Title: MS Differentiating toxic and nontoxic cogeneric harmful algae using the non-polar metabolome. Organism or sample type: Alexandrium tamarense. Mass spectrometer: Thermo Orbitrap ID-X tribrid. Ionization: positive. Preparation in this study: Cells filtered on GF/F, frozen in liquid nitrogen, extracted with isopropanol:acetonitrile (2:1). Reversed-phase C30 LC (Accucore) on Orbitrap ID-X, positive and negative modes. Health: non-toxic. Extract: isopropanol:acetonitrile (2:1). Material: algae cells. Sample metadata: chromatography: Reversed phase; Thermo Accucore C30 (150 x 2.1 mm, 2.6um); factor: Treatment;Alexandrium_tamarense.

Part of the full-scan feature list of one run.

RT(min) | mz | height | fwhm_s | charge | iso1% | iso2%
7.54 | 908.771 | 4.6e5 | 4 | 1 | 91 | -
7.54 | 803.695 | 4.1e5 | 9 | - | - | -
7.54 | 1847.419 | 4.0e5 | 3 | - | - | -
7.54 | 1796.396 | 3.2e5 | 6 | 1 | 112 | -
7.55 | 945.774 | 1.7e6 | 4 | - | - | -
7.55 | 1470.077 | 1.6e6 | 4 | 1 | 127 | 50
7.55 | 1765.428 | 1.3e6 | 3 | 1 | 131 | -
7.55 | 1815.444 | 8.3e5 | 3 | 1 | 157 | 80
7.55 | 864.766 | 8.2e5 | 4 | 1 | 75 | -
7.55 | 972.801 | 6.4e5 | 6 | - | - | -
7.55 | 937.668 | 5.6e5 | 3 | - | - | -
7.55 | 938.672 | 5.6e5 | 3 | 1 | 58 | 36
7.55 | 1791.442 | 5.2e5 | 3 | 1 | 120 | -
7.55 | 964.823 | 4.9e5 | 3 | - | - | -
7.55 | 1496.469 | 4.3e5 | 4 | 1 | 85 | -
7.55 | 934.844 | 4.0e5 | 6 | - | - | -
7.55 | 1822.408 | 3.4e5 | 3 | - | - | -
7.56 | 1451.402 | 1.5e6 | 4 | 1 | 115 | 96
7.56 | 1694.352 | 7.5e5 | 4 | 1 | 132 | 102
7.56 | 1290.405 | 5.8e5 | 3 | 1 | 105 | 101
7.57 | 886.784 | 1.4e6 | 3 | - | - | -
7.57 | 848.734 | 9.8e5 | 4 | 1 | 45 | -
7.57 | 980.770 | 7.6e5 | 6 | 1 | 85 | -
7.58 | 904.739 | 2.3e6 | 6 | 1 | 59 | -
7.58 | 1689.397 | 1.5e6 | 4 | 1 | 95 | 64
7.58 | 1094.817 | 1.5e6 | 4 | 1 | 80 | 33
7.58 | 846.755 | 9.0e5 | 4 | 1 | 56 | -
7.58 | 1739.413 | 7.2e5 | 3 | 1 | 119 | 73
7.58 | 1501.216 | 6.4e5 | 3 | 1 | 106 | 74
7.58 | 944.772 | 6.4e5 | 4 | - | - | -
7.58 | 495.441 | 6.3e5 | 3 | - | - | -
7.58 | 811.622 | 4.7e5 | 4 | 1 | 52 | -
7.58 | 502.316 | 3.4e5 | 10 | - | - | -
7.59 | 884.770 | 3.1e6 | 4 | 1 | 66 | -
7.59 | 954.754 | 1.8e6 | 6 | 1 | 60 | -
7.59 | 1613.366 | 1.7e6 | 3 | 1 | 112 | 64
7.59 | 1563.350 | 1.5e6 | 3 | 1 | 101 | 52
7.59 | 1618.321 | 1.3e6 | 3 | 1 | 106 | 64
7.59 | 1568.306 | 9.7e5 | 3 | 1 | 84 | -
7.59 | 896.770 | 9.0e5 | 3 | 1 | 68 | -
